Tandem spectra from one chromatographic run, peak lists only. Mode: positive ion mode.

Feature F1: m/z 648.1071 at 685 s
* 337.1007 → 3
* 447.2965 → 4
* 496.3327 → 3
* 505.3356 → 3
* 648.1069 → 100

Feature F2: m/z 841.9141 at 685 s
* 87.0459 → 2
* 186.1249 → 2
* 409.2641 → 3
* 409.7715 → 2
* 438.7948 → 2
* 467.3019 → 2
* 496.3332 → 2
* 496.8241 → 2
* 505.3447 → 2
* 525.3500 → 2
* 554.3765 → 5
* 641.4417 → 1
* 721.4860 → 2
* 737.4910 → 1
* 780.5538 → 5
* 781.5539 → 2
* 795.5407 → 2
* 841.9148 → 100

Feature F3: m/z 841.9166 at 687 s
* 117.0935 → 2
* 351.7256 → 2
* 409.2660 → 4
* 438.7724 → 2
* 447.2918 → 3
* 467.3097 → 2
* 495.3224 → 2
* 496.3318 → 3
* 525.3494 → 3
* 525.8470 → 2
* 554.3682 → 5
* 554.8737 → 2
* 583.8898 → 4
* 612.4170 → 2
* 641.4157 → 2
* 670.9576 → 2
* 722.4940 → 2
* 780.5546 → 5
* 781.5554 → 2
* 841.9174 → 100

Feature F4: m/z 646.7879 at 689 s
* 186.1232 → 69
* 233.1747 → 56
* 331.2059 → 49
* 380.2507 → 62
* 389.2441 → 50
* 447.2922 → 100
* 505.3273 → 88
* 563.3750 → 65
* 621.4153 → 78

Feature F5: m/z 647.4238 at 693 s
* 233.1762 → 4
* 331.2106 → 4
* 371.2301 → 4
* 389.2458 → 4
* 394.2398 → 3
* 394.7466 → 4
* 409.2616 → 3
* 438.7913 → 4
* 467.3090 → 4
* 496.3282 → 4
* 505.3362 → 3
* 603.4055 → 3
* 621.4254 → 4
* 632.0917 → 5
* 632.4134 → 5
* 647.4202 → 100

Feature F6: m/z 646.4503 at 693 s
* 117.0931 → 35
* 389.2486 → 54
* 400.2601 → 37
* 409.2679 → 35
* 438.2967 → 47
* 467.3099 → 36
* 505.3302 → 35
* 563.3773 → 54
* 632.0797 → 78
* 632.4157 → 100
* 632.7532 → 37

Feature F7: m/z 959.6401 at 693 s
* 99.0802 → 2
* 417.2455 → 2
* 533.3198 → 2
* 621.4260 → 2
* 649.4168 → 2
* 747.4651 → 2
* 957.6490 → 2
* 959.6410 → 100

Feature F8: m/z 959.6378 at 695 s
* 873.0848 → 3
* 959.6400 → 100

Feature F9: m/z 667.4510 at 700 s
* 262.2490 → 3
* 280.2635 → 11
* 298.2727 → 5
* 311.2924 → 5
* 316.2827 → 4
* 368.3883 → 3
* 467.3050 → 3
* 630.6140 → 4
* 631.6277 → 3
* 648.6333 → 8
* 649.6410 → 5
* 665.5920 → 3
* 667.4510 → 100

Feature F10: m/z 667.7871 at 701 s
* 262.2580 → 2
* 283.2649 → 2
* 298.2737 → 2
* 311.2929 → 2
* 380.2549 → 2
* 438.2924 → 2
* 496.8290 → 2
* 648.6399 → 6
* 649.6343 → 3
* 651.7770 → 4
* 652.0870 → 2
* 667.7874 → 100

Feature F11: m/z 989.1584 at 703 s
* 417.2393 → 3
* 649.4027 → 5
* 989.1624 → 100

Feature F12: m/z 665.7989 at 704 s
* 283.2651 → 34
* 309.2782 → 35
* 311.2942 → 27
* 380.2367 → 31
* 389.2535 → 52
* 409.2763 → 38
* 447.2909 → 36
* 481.3204 → 27
* 505.3373 → 28
* 525.8557 → 31
* 621.4239 → 33
* 651.4407 → 100
* 651.7678 → 74
* 652.1039 → 76

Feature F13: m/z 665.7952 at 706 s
* 283.2646 → 47
* 309.2830 → 61
* 371.2413 → 47
* 394.2446 → 64
* 409.2690 → 78
* 505.3371 → 90
* 651.4437 → 100
* 651.7662 → 74
* 652.0975 → 55
* 663.4543 → 45

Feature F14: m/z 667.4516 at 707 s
* 273.1766 → 1
* 283.2670 → 1
* 311.2938 → 1
* 380.2436 → 1
* 380.7446 → 1
* 389.2505 → 1
* 438.7885 → 1
* 447.2910 → 1
* 467.3114 → 1
* 496.3353 → 1
* 496.8341 → 1
* 510.3315 → 1
* 621.4165 → 1
* 651.4396 → 1
* 653.1041 → 1
* 665.9501 → 1
* 667.4517 → 100

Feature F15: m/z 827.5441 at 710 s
* 164.1153 → 1
* 475.2126 → 4
* 476.2227 → 3
* 504.2507 → 2
* 521.2615 → 5
* 522.2679 → 1
* 547.2367 → 7
* 548.2407 → 32
* 549.2501 → 100
* 550.1533 → 2
* 550.2552 → 33
* 551.2556 → 7
* 762.5056 → 2
* 799.5457 → 4
* 800.5700 → 2
* 827.5460 → 56

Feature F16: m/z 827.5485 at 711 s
* 165.1107 → 2
* 475.2097 → 4
* 476.2193 → 5
* 521.2513 → 3
* 522.2553 → 1
* 547.2365 → 4
* 548.2427 → 29
* 549.1611 → 2
* 549.2493 → 100
* 550.2537 → 35
* 551.1732 → 1
* 551.2538 → 6
* 799.5519 → 5
* 800.5557 → 2
* 801.5699 → 1
* 827.5469 → 55

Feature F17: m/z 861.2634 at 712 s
* 99.0815 → 2
* 146.9828 → 3
* 175.1328 → 3
* 200.1049 → 2
* 283.0161 → 3
* 380.2455 → 4
* 409.7656 → 3
* 438.2887 → 3
* 467.3061 → 4
* 496.3286 → 5
* 525.3452 → 4
* 554.3796 → 3
* 685.4217 → 2
* 699.9846 → 3
* 737.4901 → 2
* 806.5699 → 2
* 861.2629 → 100

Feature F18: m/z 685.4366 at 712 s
* 685.2519 → 1
* 685.4364 → 100

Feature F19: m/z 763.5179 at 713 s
* 59.0629 → 3
* 101.0711 → 100
* 102.0746 → 3
* 164.0064 → 3
* 184.0741 → 41
* 185.0776 → 13
* 195.0050 → 10
* 457.2329 → 3
* 595.4626 → 2
* 603.5352 → 2
* 625.5209 → 3
* 760.5956 → 3
* 761.5870 → 2
* 763.5115 → 6

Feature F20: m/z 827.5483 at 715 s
* 475.2116 → 3
* 476.2198 → 5
* 477.2207 → 1
* 504.2489 → 2
* 521.2557 → 5
* 522.2558 → 3
* 547.2354 → 5
* 548.2423 → 26
* 549.1237 → 2
* 549.2484 → 100
* 550.2539 → 33
* 551.2533 → 6
* 799.5596 → 5
* 800.5646 → 2
* 827.5484 → 59

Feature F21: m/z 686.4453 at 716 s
* 200.1212 → 3
* 452.2865 → 2
* 533.3282 → 2
* 651.4312 → 3
* 670.7844 → 5
* 671.1163 → 5
* 671.4573 → 5
* 683.4368 → 2
* 684.4427 → 3
* 686.4492 → 100

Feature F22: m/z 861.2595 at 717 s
* 283.0189 → 2
* 409.2639 → 5
* 467.3106 → 3
* 525.3541 → 3
* 525.8541 → 2
* 554.3557 → 3
* 583.3779 → 2
* 670.9641 → 2
* 699.4705 → 3
* 795.5414 → 2
* 806.5627 → 3
* 861.2611 → 100

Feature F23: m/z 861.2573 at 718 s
* 283.0148 → 2
* 409.2672 → 2
* 409.7676 → 3
* 438.2938 → 2
* 467.3079 → 4
* 496.3309 → 2
* 525.3466 → 3
* 525.8572 → 2
* 554.3719 → 4
* 583.3958 → 3
* 612.4181 → 2
* 641.4315 → 2
* 641.9400 → 1
* 670.4463 → 2
* 671.4603 → 2
* 795.5442 → 1
* 806.5706 → 3
* 861.2614 → 100

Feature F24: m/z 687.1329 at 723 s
* 380.2430 → 1
* 423.2691 → 1
* 467.8067 → 2
* 505.3286 → 1
* 525.8555 → 1
* 612.4117 → 1
* 671.1089 → 2
* 684.4598 → 1
* 685.3765 → 1
* 685.4382 → 9
* 687.1340 → 100

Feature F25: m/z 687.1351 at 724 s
* 409.2646 → 2
* 438.2847 → 2
* 447.2920 → 2
* 496.3377 → 1
* 505.3361 → 1
* 506.3336 → 1
* 671.1146 → 2
* 671.4478 → 1
* 679.4674 → 1
* 685.4330 → 10
* 687.1351 → 100

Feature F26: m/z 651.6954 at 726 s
* 496.3366 → 7
* 525.3446 → 5
* 648.4362 → 10
* 649.4039 → 5
* 649.4419 → 7
* 651.6932 → 100

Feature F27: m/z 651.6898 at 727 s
* 525.3785 → 4
* 649.4230 → 9
* 651.6938 → 100

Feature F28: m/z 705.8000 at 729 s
* 423.2738 → 6
* 452.7881 → 7
* 510.3306 → 6
* 686.7920 → 10
* 687.1486 → 15
* 687.4710 → 9
* 690.1295 → 7
* 690.4633 → 11
* 703.5499 → 9
* 705.8002 → 100

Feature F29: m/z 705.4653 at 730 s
* 365.2261 → 4
* 452.2863 → 7
* 475.3399 → 5
* 687.1382 → 7
* 687.4764 → 4
* 690.1267 → 5
* 691.1207 → 5
* 703.5522 → 11
* 705.4648 → 100

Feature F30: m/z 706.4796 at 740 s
* 99.0808 → 3
* 175.1369 → 2
* 187.0355 → 5
* 690.4582 → 2
* 703.5506 → 10
* 704.5546 → 6
* 706.4833 → 100

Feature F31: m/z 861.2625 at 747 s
* 283.0172 → 2
* 371.2405 → 1
* 438.2877 → 1
* 447.2862 → 1
* 467.8093 → 2
* 496.3393 → 2
* 525.8464 → 2
* 526.3554 → 1
* 554.8594 → 2
* 583.3913 → 2
* 583.8942 → 2
* 612.4155 → 2
* 641.4320 → 1
* 791.4860 → 1
* 806.5856 → 1
* 859.5730 → 2
* 861.2604 → 100

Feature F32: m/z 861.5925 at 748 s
* 283.0194 → 3
* 409.2641 → 3
* 467.3119 → 6
* 467.8051 → 3
* 496.3300 → 4
* 525.3428 → 3
* 554.3658 → 2
* 583.3839 → 2
* 748.4984 → 2
* 790.4694 → 2
* 806.5729 → 2
* 807.5743 → 2
* 853.5691 → 2
* 861.5942 → 100

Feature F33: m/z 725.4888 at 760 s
* 657.5023 → 7
* 658.5096 → 6
* 685.4266 → 7
* 710.1418 → 5
* 723.5096 → 5
* 725.4938 → 100

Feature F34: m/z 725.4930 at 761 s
* 409.2699 → 6
* 657.5090 → 9
* 658.4982 → 9
* 685.4444 → 9
* 725.4957 → 100

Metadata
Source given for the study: food metagenome
Instrument: maXis
Material: food and beverage
Extract: ethanol
Method: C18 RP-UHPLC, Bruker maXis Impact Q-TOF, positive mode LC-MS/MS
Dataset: Global Foodomics dataset 3500
Tags: food
